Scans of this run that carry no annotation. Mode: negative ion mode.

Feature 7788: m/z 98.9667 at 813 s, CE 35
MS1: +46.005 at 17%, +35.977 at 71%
55.3205 33, 59.0134 100, 59.6939 36, 60.9928 99, 68.7357 41, 69.5306 37, 70.6907 34, 71.6743 34

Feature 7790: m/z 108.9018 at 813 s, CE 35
72.4477 75, 72.9514 90, 75.3334 77, 82.4836 100, 85.2842 80, 91.1966 80, 91.6812 91, 96.7079 77

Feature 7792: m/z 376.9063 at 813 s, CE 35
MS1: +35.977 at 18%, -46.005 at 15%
59.0133 100, 75.0747 30, 81.8847 34, 83.1104 25, 140.8687 26, 141.0163 64, 204.9000 34, 230.8481 29, 285.8164 30, 336.9529 33

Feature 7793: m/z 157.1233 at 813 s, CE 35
59.0135 100

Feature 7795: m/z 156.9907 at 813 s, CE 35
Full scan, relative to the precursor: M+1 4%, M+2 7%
59.0135 100

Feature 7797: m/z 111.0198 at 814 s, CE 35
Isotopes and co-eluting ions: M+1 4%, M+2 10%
53.2213 65, 53.3433 65, 54.7684 67, 63.3444 81, 67.8024 86, 88.4439 72, 103.6025 70, 111.0195 100

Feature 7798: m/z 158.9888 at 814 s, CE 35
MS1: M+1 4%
59.0135 100, 60.0167 3, 60.9927 2, 61.0176 6

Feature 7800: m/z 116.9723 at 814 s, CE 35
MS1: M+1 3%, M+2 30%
52.3024 24, 59.0134 100, 59.1617 21, 65.2747 23, 67.5215 23, 67.6074 21, 73.0290 45, 77.1558 23, 79.1468 22, 81.6679 23, 90.3640 23

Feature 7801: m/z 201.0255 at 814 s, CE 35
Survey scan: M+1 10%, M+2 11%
59.0135 100, 92.9991 11, 114.8592 14, 126.1381 13, 191.0554 14

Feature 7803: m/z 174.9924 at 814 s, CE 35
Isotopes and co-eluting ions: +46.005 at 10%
56.9445 12, 59.0135 100, 92.9274 12, 104.9625 13, 126.8453 13

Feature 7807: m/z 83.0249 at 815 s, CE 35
55.4256 63, 63.2843 54, 69.5196 60, 72.4380 58, 83.0246 100

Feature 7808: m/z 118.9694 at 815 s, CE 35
59.0135 100

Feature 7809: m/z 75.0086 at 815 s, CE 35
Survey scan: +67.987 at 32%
72.9866 49, 75.0082 100

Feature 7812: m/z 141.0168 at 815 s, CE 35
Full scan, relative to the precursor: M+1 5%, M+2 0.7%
59.0135 100

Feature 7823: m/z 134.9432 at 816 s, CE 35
56.0292 38, 59.0133 100, 62.0725 38, 72.9952 34, 93.0336 36, 100.9496 33

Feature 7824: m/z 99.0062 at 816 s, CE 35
51.1210 23, 59.0134 50, 60.9926 100, 74.5740 25, 89.1684 21, 95.5524 24

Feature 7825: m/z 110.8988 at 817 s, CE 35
58.2900 90, 62.5280 92, 68.4217 100, 87.1866 96, 92.9678 89, 93.2982 87, 99.4878 95

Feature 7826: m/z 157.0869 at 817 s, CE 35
59.0135 100

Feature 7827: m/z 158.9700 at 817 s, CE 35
59.0135 100, 60.0168 4, 61.0176 4, 150.0069 2

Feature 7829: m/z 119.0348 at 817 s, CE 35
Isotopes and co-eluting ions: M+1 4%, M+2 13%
59.0135 100

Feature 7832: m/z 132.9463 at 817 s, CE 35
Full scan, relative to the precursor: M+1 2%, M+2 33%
54.9427 19, 59.0135 100, 84.9573 21, 106.0422 22

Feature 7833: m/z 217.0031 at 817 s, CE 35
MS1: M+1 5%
52.4247 6, 54.0149 5, 55.5386 5, 59.0135 100, 63.8732 5, 67.3948 5, 75.8651 5, 93.3584 6, 156.3578 5, 174.9921 25

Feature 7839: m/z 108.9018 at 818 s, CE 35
61.1788 100, 61.2476 89, 65.7740 88, 85.1093 84, 93.3543 90, 97.2361 81, 97.9450 91, 100.8867 88, 101.8465 80

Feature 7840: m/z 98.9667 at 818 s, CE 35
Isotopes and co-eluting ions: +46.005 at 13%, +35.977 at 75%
53.0198 23, 59.0134 79, 60.9926 100, 60.9943 23

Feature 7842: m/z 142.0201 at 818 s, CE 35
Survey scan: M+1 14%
50.3420 4, 51.7481 4, 59.0135 100, 60.0169 21, 63.2848 4, 64.7023 4, 66.3588 5, 69.4962 4, 75.2171 4, 78.4410 4, 100.6330 4, 101.3690 4

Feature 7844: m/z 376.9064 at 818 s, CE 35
59.0134 100, 126.8883 25, 141.0168 42, 149.9914 26, 149.9975 44, 209.1746 29, 273.9962 27, 299.7691 26, 347.8913 24

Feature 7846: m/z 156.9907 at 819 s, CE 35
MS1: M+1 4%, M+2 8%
59.0135 100

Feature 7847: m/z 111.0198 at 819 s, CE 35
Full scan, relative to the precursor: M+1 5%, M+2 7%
54.0620 30, 54.9686 33, 74.9631 38, 111.0194 100

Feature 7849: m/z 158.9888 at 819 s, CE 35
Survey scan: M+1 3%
59.0135 100, 60.0167 3, 60.9926 2, 61.0176 6

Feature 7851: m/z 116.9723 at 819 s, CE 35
59.0135 100, 72.5204 21, 73.0290 31, 79.8553 21, 81.6007 25, 87.1497 22, 92.6989 22, 99.9253 26

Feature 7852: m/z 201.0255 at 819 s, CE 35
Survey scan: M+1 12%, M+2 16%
54.7583 10, 55.4466 9, 59.0135 100, 71.3367 12, 74.4251 11, 112.2189 15, 124.6801 13, 134.5607 10, 143.1105 10, 144.0739 11, 168.7053 10

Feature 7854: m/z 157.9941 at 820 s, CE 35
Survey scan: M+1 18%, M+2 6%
59.0135 100, 60.0169 31

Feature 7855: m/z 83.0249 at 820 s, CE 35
57.9139 52, 61.7108 42, 62.7050 43, 63.1497 52, 65.5305 46, 66.5127 52, 73.2208 48, 83.0246 100

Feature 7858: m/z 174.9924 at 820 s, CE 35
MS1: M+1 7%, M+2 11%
57.9893 19, 58.0314 21, 59.0135 100, 67.9510 20, 76.9995 21, 110.9037 16, 144.1358 24, 168.2113 21

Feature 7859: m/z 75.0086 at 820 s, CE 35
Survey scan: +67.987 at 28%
62.6185 54, 69.7287 61, 70.5904 68, 73.1127 54, 75.0081 100

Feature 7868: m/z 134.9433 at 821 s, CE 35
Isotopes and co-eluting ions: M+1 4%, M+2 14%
59.0134 100, 88.9637 47

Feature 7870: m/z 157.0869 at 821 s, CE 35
59.0135 100

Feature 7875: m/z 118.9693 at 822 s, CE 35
59.0135 100

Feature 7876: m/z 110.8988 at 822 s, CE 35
64.6711 98, 65.0984 100, 73.4983 82, 79.4500 92, 95.4898 94, 98.9023 93

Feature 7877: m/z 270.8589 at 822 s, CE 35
59.0134 100, 75.9978 75, 87.9652 99, 96.9267 84, 212.8301 76, 225.1814 75

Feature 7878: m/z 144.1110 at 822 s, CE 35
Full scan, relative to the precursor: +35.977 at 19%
53.9670 25, 59.0134 24, 61.9879 100, 71.8842 24, 93.1248 25, 140.9297 24

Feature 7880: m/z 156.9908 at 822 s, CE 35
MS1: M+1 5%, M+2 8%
59.0135 100

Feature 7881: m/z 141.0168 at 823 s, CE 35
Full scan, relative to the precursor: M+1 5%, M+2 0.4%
59.0135 100

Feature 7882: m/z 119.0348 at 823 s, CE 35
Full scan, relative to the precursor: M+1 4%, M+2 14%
59.0135 100

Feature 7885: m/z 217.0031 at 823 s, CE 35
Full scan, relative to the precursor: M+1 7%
51.3307 5, 52.3843 5, 52.8990 5, 53.1824 5, 59.0135 100, 87.7044 5, 91.4992 5, 174.9923 33

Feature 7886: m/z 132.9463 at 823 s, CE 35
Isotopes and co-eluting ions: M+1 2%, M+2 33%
59.0136 100, 75.9627 18, 75.9861 16, 75.9887 20, 117.9313 17, 130.0045 25

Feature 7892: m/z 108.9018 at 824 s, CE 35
52.8901 96, 54.5831 100, 55.0731 96, 55.3748 87, 77.9624 100, 83.5479 97, 95.9356 95

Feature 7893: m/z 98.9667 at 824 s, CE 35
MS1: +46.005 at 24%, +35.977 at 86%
58.0348 25, 59.0134 100, 60.9136 23, 60.9926 95

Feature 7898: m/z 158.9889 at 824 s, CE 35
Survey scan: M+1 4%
59.0135 100, 61.0176 4

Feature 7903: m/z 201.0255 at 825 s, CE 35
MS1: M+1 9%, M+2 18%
56.5940 12, 59.0135 100, 62.9888 10, 71.3104 11, 81.4073 12, 108.2858 10, 117.2484 11, 127.3211 9, 130.3391 10, 162.7254 10, 173.5549 24

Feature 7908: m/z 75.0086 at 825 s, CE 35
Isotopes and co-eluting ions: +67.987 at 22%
50.4795 46, 54.2172 51, 57.9305 44, 63.0741 48, 63.6371 46, 65.9849 41, 67.3489 40, 69.1658 47, 75.0083 100

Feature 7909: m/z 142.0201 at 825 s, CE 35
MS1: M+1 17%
53.0977 5, 53.2636 5, 54.7734 5, 55.4624 6, 57.8530 5, 58.7914 5, 59.0135 100, 59.1392 5, 60.0167 21, 63.2682 4, 76.0054 6, 80.5005 5, 83.4404 4, 106.2545 4

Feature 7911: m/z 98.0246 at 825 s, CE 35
59.2478 100, 77.1829 94, 83.5524 96, 98.0242 98

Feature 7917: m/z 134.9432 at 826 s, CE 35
59.0134 100, 59.9540 54

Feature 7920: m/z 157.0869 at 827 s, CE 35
59.0135 100

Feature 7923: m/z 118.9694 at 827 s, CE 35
59.0135 100

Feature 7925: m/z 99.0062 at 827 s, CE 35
52.9275 24, 59.0134 83, 60.9926 100, 61.9940 21, 68.0122 21, 71.8950 21, 76.0302 19, 81.0211 22

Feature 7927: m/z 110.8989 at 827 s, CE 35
54.4929 81, 64.4432 94, 67.3132 98, 76.3223 92, 78.0916 83, 93.4088 100

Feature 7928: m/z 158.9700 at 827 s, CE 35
59.0135 100, 60.0167 2, 61.0176 5

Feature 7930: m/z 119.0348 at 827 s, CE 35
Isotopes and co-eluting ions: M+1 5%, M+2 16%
59.0135 100

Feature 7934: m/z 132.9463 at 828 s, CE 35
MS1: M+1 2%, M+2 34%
59.0136 100, 65.0140 17, 89.9917 15, 92.9086 17, 116.8383 22

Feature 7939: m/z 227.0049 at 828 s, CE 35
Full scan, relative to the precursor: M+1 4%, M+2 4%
59.0135 100, 148.9728 9, 166.9837 26

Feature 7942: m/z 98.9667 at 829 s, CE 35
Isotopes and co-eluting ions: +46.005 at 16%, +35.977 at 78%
55.0852 24, 59.0134 83, 60.9926 100, 68.9372 26, 71.0737 24

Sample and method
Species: Vibrio cholerae
Mass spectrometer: Thermo Fusion Orbitrap
Material: bacterial cells
Strain: N16961 background
Method: hilic neg
This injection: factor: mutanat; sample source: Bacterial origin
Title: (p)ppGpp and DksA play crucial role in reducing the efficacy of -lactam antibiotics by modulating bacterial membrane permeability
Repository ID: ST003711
